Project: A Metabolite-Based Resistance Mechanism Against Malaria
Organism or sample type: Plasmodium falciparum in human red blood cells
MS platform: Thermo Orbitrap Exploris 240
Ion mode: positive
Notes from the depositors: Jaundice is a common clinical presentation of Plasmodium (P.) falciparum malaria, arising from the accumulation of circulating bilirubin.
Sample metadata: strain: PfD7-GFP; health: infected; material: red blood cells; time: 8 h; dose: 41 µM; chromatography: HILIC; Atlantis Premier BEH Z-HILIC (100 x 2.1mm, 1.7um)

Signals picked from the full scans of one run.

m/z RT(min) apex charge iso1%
261.014 12.12 6.9e4 - -
240.029 12.12 5.5e4 - -
260.197 12.12 5.3e4 - -
206.025 12.12 4.5e4 - -
320.091 12.12 3.8e4 - -
84.081 12.13 5.0e4 - -
167.013 12.15 3.1e5 - -
189.151 12.16 9.8e4 - -
482.197 12.16 4.0e4 - -
574.094 12.18 6.9e4 - -
606.083 12.18 4.7e4 - -
191.066 12.19 6.1e4 - -
482.404 12.19 5.4e4 - -
614.681 12.19 4.9e4 - -
73.791 12.21 4.4e5 - -
130.086 12.21 2.8e5 - -
190.157 12.21 2.7e5 1 9
72.081 12.21 2.2e5 - -
84.081 12.21 6.3e4 - -
206.653 12.22 9.1e4 - -
664.145 12.24 1.1e5 - -
73.790 12.24 6.7e4 - -
241.129 12.24 4.8e4 - -
227.115 12.24 3.9e4 - -
132.102 12.25 2.8e5 - -
383.149 12.25 1.6e5 - -
301.152 12.25 8.0e4 - -
148.060 12.25 7.7e4 - -
122.081 12.25 5.5e4 - -
351.535 12.25 5.1e4 - -
163.094 12.25 4.0e4 - -
184.073 12.27 3.0e5 - -
375.198 12.27 1.9e5 - -
161.093 12.27 1.0e5 - -
172.071 12.27 9.1e4 - -
273.138 12.27 7.4e4 1 25
147.076 12.27 7.1e4 - -
166.030 12.27 7.0e4 - -
557.803 12.27 6.1e4 - -
198.089 12.27 6.0e4 - -
288.253 12.27 5.4e4 - -
822.695 12.27 5.2e4 - -
857.267 12.27 4.1e4 - -
341.243 12.27 4.0e4 - -
252.144 12.27 4.0e4 - -
239.106 12.28 3.7e5 1 9
335.063 12.28 3.2e5 1 15
228.195 12.28 2.8e5 1 17
292.058 12.28 1.9e5 - -
170.117 12.28 1.8e5 - -
656.882 12.28 1.4e5 - -
683.088 12.28 1.4e5 2 71
721.033 12.28 1.3e5 1 50
763.032 12.28 1.1e5 - -
720.035 12.28 1.1e5 - -
333.063 12.28 1.1e5 - -
287.080 12.28 9.2e4 - -
692.075 12.28 8.1e4 2 108
542.067 12.28 7.7e4 - -
168.069 12.28 6.0e4 - -
336.310 12.28 5.2e4 - -
292.113 12.28 4.5e4 - -
294.227 12.28 4.2e4 - -
680.478 12.28 4.2e4 - -
717.026 12.28 4.1e4 - -
822.445 12.28 4.1e4 - -
857.468 12.28 4.0e4 - -
779.609 12.28 3.9e4 - -
306.129 12.30 4.0e5 1 14
657.372 12.30 2.8e5 2 61
702.073 12.30 1.6e5 1 23
764.040 12.30 1.3e5 1 39
188.128 12.30 1.2e5 - -
206.653 12.30 8.5e4 - -
247.094 12.30 8.0e4 - -
690.571 12.30 8.0e4 2 85
425.196 12.30 7.0e4 - -
186.221 12.30 5.9e4 - -
276.195 12.30 5.8e4 - -
124.052 12.30 5.2e4 - -
96.044 12.30 4.2e4 - -
132.077 12.30 4.1e4 - -
263.052 12.32 1.3e5 - -
132.102 12.33 2.8e5 - -
708.079 12.33 6.1e4 1 33
194.117 12.35 3.0e5 - -
253.082 12.35 1.0e5 - -
234.087 12.35 5.1e4 - -
263.082 12.35 4.3e4 - -
522.202 12.36 1.4e5 1 19
205.154 12.36 6.6e4 - -
75.100 12.44 3.9e5 - -
621.855 12.44 1.2e5 2 65
213.639 12.44 4.6e4 - -
371.036 12.46 5.9e4 - -
298.151 12.46 4.2e4 - -
207.639 12.52 5.0e4 - -
274.103 12.56 1.6e5 1 8
191.066 12.56 8.7e4 - -
167.013 12.66 3.7e5 - -
194.117 12.66 3.4e5 - -
276.119 12.66 2.4e5 1 10
117.138 12.67 6.6e4 - -
725.400 12.72 8.8e4 2 78
484.270 12.72 4.3e4 - -
171.149 12.73 2.7e5 - -
446.260 12.75 4.1e4 - -
213.090 12.76 1.2e5 - -
223.634 12.76 7.7e4 2 24
243.157 12.78 1.4e5 2 33
263.087 12.78 5.4e4 - -
483.936 12.78 5.4e4 1 25
143.997 12.78 5.0e4 - -
484.282 12.81 5.9e4 2 47
241.129 12.83 4.4e4 - -
219.134 12.86 7.2e4 - -
194.117 12.87 3.4e5 - -
244.165 12.87 2.3e5 1 12
103.123 12.90 9.3e4 - -
194.117 12.92 3.3e5 - -
498.255 12.92 4.4e4 - -
292.113 12.92 4.4e4 - -
320.078 12.93 3.8e4 - -
72.081 12.95 2.4e5 - -
614.681 12.95 2.3e5 3 56
129.138 12.95 4.5e4 - -
256.037 12.96 4.3e4 - -
495.101 12.98 1.9e5 1 19
260.053 12.98 9.1e4 - -
298.096 12.98 6.6e4 - -
221.076 12.98 5.2e4 - -
461.271 12.98 4.5e4 - -
344.065 12.99 1.3e5 - -
156.076 12.99 1.2e5 - -
852.472 12.99 5.8e4 - -
236.150 12.99 4.5e4 - -
272.233 12.99 4.2e4 - -
194.117 13.01 4.4e5 - -
142.026 13.01 3.5e5 - -
157.108 13.01 1.2e5 - -
132.077 13.01 4.4e4 - -
162.097 13.01 4.4e4 - -
638.025 13.01 4.0e4 3 172
319.124 13.01 3.8e4 - -
90.055 13.03 2.3e5 - -
647.230 13.03 1.9e5 1 23
228.268 13.03 4.7e4 - -
779.699 13.04 9.6e4 - -
393.339 13.04 6.8e4 - -
416.213 13.04 5.7e4 - -
506.996 13.04 5.5e4 - -
187.126 13.04 4.7e4 - -
181.135 13.04 4.7e4 - -
409.019 13.04 4.7e4 - -
183.143 13.04 4.5e4 - -
614.346 13.06 2.5e5 1 28
447.207 13.06 2.0e5 - -
567.165 13.06 1.4e5 - -
857.368 13.06 1.3e5 - -
621.318 13.06 9.2e4 - -
469.189 13.06 8.0e4 - -
60.055 13.06 7.2e4 - -
857.468 13.06 6.3e4 - -
371.212 13.06 5.6e4 - -
203.078 13.06 5.5e4 - -
100.075 13.06 5.5e4 - -
252.144 13.06 5.3e4 - -
330.013 13.06 5.2e4 - -
719.295 13.06 4.5e4 - -
317.059 13.06 4.1e4 - -
61.048 13.06 4.1e4 - -
449.155 13.06 3.8e4 - -
331.010 13.06 3.8e4 - -
168.123 13.06 3.8e4 - -
130.097 13.07 4.1e5 - -
157.108 13.07 2.7e5 - -
182.136 13.07 1.7e5 - -
292.197 13.07 1.1e5 - -
114.055 13.07 1.1e5 - -
213.074 13.07 1.1e5 - -
246.181 13.07 1.0e5 - -
779.608 13.07 9.8e4 - -
399.238 13.07 9.2e4 - -
189.159 13.07 8.1e4 - -
268.104 13.07 7.6e4 - -
70.064 13.07 7.4e4 - -
523.165 13.07 7.1e4 - -
113.071 13.07 6.2e4 - -
121.087 13.07 5.2e4 - -
144.982 13.07 5.1e4 - -
164.112 13.07 4.6e4 - -
273.063 13.07 4.3e4 - -
278.042 13.07 4.3e4 - -
523.341 13.07 4.3e4 - -
277.044 13.07 3.9e4 - -
857.067 13.07 3.9e4 - -
197.101 13.09 3.9e5 1 11
112.087 13.09 2.2e5 - -
355.250 13.09 1.6e5 - -
779.426 13.09 1.0e5 - -
427.990 13.09 9.3e4 - -
329.015 13.09 8.6e4 - -
779.517 13.09 8.1e4 - -
857.267 13.09 5.8e4 - -
547.132 13.09 5.0e4 - -
503.127 13.09 4.8e4 - -
432.280 13.09 4.8e4 - -
174.087 13.09 4.5e4 - -
852.139 13.09 4.3e4 2 79
358.184 13.09 4.3e4 - -
545.184 13.09 4.2e4 - -
604.972 13.09 4.1e4 - -
203.121 13.09 4.0e4 - -
405.150 13.09 4.0e4 - -
259.071 13.09 3.8e4 - -
70.065 13.10 4.6e5 - -
295.077 13.10 2.5e5 - -
188.175 13.10 2.2e5 1 13
375.223 13.10 1.9e5 1 16
129.113 13.10 1.9e5 - -
857.567 13.10 1.1e5 - -
471.103 13.10 6.4e4 - -
426.992 13.10 5.5e4 - -
350.057 13.10 5.4e4 - -
524.968 13.10 5.0e4 - -
175.106 13.10 5.0e4 - -
525.966 13.10 4.8e4 - -
168.065 13.10 4.4e4 - -
179.090 13.10 4.2e4 - -
447.197 13.10 4.0e4 - -
127.098 13.12 2.2e5 - -
188.115 13.12 1.3e5 - -
510.158 13.12 5.9e4 - -
287.154 13.12 4.3e4 - -
311.051 13.12 4.3e4 - -
145.108 13.12 4.1e4 - -
118.086 13.13 4.5e5 1 8
190.957 13.13 9.8e4 - -
188.957 13.16 1.0e5 - -
218.984 13.16 9.7e4 - -
237.955 13.16 9.5e4 - -
236.957 13.16 9.5e4 - -
210.112 13.18 5.7e4 - -
430.861 13.20 1.5e5 - -
249.071 13.20 1.3e5 - -
332.884 13.20 6.8e4 - -
391.884 13.20 5.4e4 - -
371.036 13.20 5.3e4 - -
294.905 13.21 8.9e4 - -
373.911 13.21 7.5e4 - -
482.338 13.21 5.5e4 1 35
334.933 13.21 4.0e4 - -
308.064 13.23 1.7e5 1 9
335.931 13.23 1.1e5 - -
248.087 13.23 7.8e4 - -
414.863 13.23 7.2e4 - -
112.050 13.23 4.6e4 - -
452.843 13.23 3.9e4 - -
293.907 13.24 7.0e4 - -
238.952 13.24 4.3e4 - -
528.838 13.24 3.8e4 - -
194.117 13.26 4.3e5 - -
392.882 13.26 7.9e4 - -
233.186 13.27 5.3e4 - -
374.003 13.27 4.1e4 - -
358.029 13.29 1.3e5 - -
456.006 13.29 4.9e4 - -
708.510 13.29 4.4e4 1 49
275.934 13.30 6.6e4 - -
98.060 13.30 4.6e4 - -
485.198 13.32 5.5e4 - -
124.039 13.33 7.6e4 - -
89.097 13.35 2.4e5 - -
399.983 13.36 6.6e4 - -
335.073 13.36 6.2e4 - -
478.990 13.36 4.3e4 - -
136.106 13.38 1.7e5 - -
169.095 13.38 9.5e4 - -
482.153 13.38 8.9e4 1 19
779.517 13.38 7.8e4 - -
161.128 13.38 6.8e4 - -
148.110 13.38 5.7e4 - -
301.009 13.38 4.3e4 - -
189.159 13.38 3.9e4 - -
213.098 13.40 3.2e5 1 7
156.077 13.40 7.3e4 - -
152.129 13.40 6.4e4 - -
779.699 13.40 5.3e4 - -
495.159 13.40 3.8e4 - -
290.146 13.41 4.8e4 - -
306.093 13.43 3.8e4 - -
262.139 13.44 1.1e5 1 17
86.096 13.46 1.7e5 - -
103.123 13.46 1.6e5 - -
118.086 13.47 4.8e5 - -
210.112 13.49 4.6e4 - -
205.118 13.50 1.8e5 1 8
142.086 13.50 5.4e4 - -
305.109 13.50 4.2e4 - -
364.065 13.52 7.2e4 - -
708.510 13.52 4.5e4 1 49
233.186 13.53 6.6e4 - -
273.253 13.53 6.6e4 - -
241.031 13.53 5.6e4 - -
249.045 13.53 3.8e4 - -
375.321 13.55 2.2e5 1 21
349.208 13.55 1.4e5 1 12
130.159 13.57 3.7e5 - -
322.258 13.57 3.9e4 - -
511.096 13.58 5.3e4 - -
261.037 13.61 5.6e4 - -
388.317 13.63 4.2e4 - -
237.016 13.63 4.0e4 - -
142.948 13.63 3.8e4 - -
243.026 13.64 6.0e4 - -
184.985 13.66 4.6e5 - -
337.171 13.66 3.7e5 1 13
374.301 13.66 1.2e5 1 17
273.037 13.66 6.0e4 - -
219.005 13.66 4.8e4 - -
167.013 13.67 3.2e5 - -
184.076 13.67 1.0e5 - -
184.078 13.67 5.4e4 - -
272.233 13.67 5.0e4 - -
147.168 13.69 4.4e5 - -
174.160 13.69 6.7e4 - -
287.991 13.69 4.7e4 - -
232.165 13.69 4.4e4 - -
72.081 13.71 4.1e5 1 4
779.518 13.71 6.5e4 - -
286.993 13.71 3.9e4 - -
258.076 13.71 3.8e4 - -
185.076 13.72 4.0e5 1 14
147.162 13.72 1.6e5 - -
373.014 13.72 6.2e4 - -
275.038 13.72 5.5e4 - -
385.145 13.72 5.4e4 - -
222.029 13.72 4.4e4 - -
675.866 13.72 3.9e4 2 78
203.223 13.74 2.7e5 1 14
129.138 13.74 2.6e5 1 8
134.094 13.74 1.7e5 - -
321.106 13.74 9.9e4 - -
316.163 13.74 9.4e4 - -
235.022 13.74 9.0e4 - -
483.122 13.74 8.7e4 - -
420.081 13.74 8.5e4 - -
322.104 13.74 8.5e4 - -
112.112 13.74 7.4e4 - -
236.020 13.74 7.4e4 - -
155.079 13.74 5.9e4 - -
468.137 13.74 5.1e4 - -
442.062 13.74 5.1e4 - -
419.083 13.74 5.0e4 - -
323.102 13.74 4.7e4 - -
799.158 13.74 4.6e4 - -
138.114 13.74 4.0e4 - -
265.187 13.75 1.4e5 - -
218.186 13.75 1.3e5 - -
401.110 13.75 6.7e4 - -
177.061 13.75 6.5e4 - -
245.233 13.75 5.2e4 - -
133.101 13.77 6.3e4 - -
779.791 13.77 6.1e4 - -
217.049 13.77 5.4e4 - -
262.139 13.78 4.9e4 - -
374.301 13.81 1.1e5 - -
206.055 13.83 1.1e5 - -
272.233 13.83 4.3e4 - -
194.117 13.84 4.0e5 - -
347.167 13.89 1.0e5 - -
335.192 13.94 2.0e5 1 14
797.106 13.95 4.0e4 - -
194.117 13.98 3.7e5 - -
324.059 13.98 2.1e5 1 12
319.161 13.98 1.7e5 1 17
469.049 13.98 7.2e4 - -
346.041 13.98 5.8e4 - -
309.165 13.98 4.2e4 - -
890.528 14.07 3.9e4 - -
608.088 14.09 4.7e5 1 17
194.117 14.09 3.8e5 - -
630.070 14.09 9.1e4 1 19
204.086 14.09 6.9e4 - -
625.114 14.09 6.8e4 - -
291.130 14.15 5.6e4 - -
319.161 14.17 2.4e5 1 14
462.194 14.18 4.8e4 - -
194.117 14.23 3.7e5 - -
441.110 14.26 6.0e4 - -
799.475 14.26 4.2e4 - -
841.055 14.33 3.8e4 3 147
687.081 14.35 1.6e5 1 29
857.769 14.35 5.3e4 - -
893.060 14.35 3.9e4 - -
718.011 14.37 1.2e5 1 29
261.037 14.38 8.2e4 - -
797.000 14.38 6.1e4 - -
759.552 14.38 3.8e4 - -
480.261 14.40 7.9e4 2 59
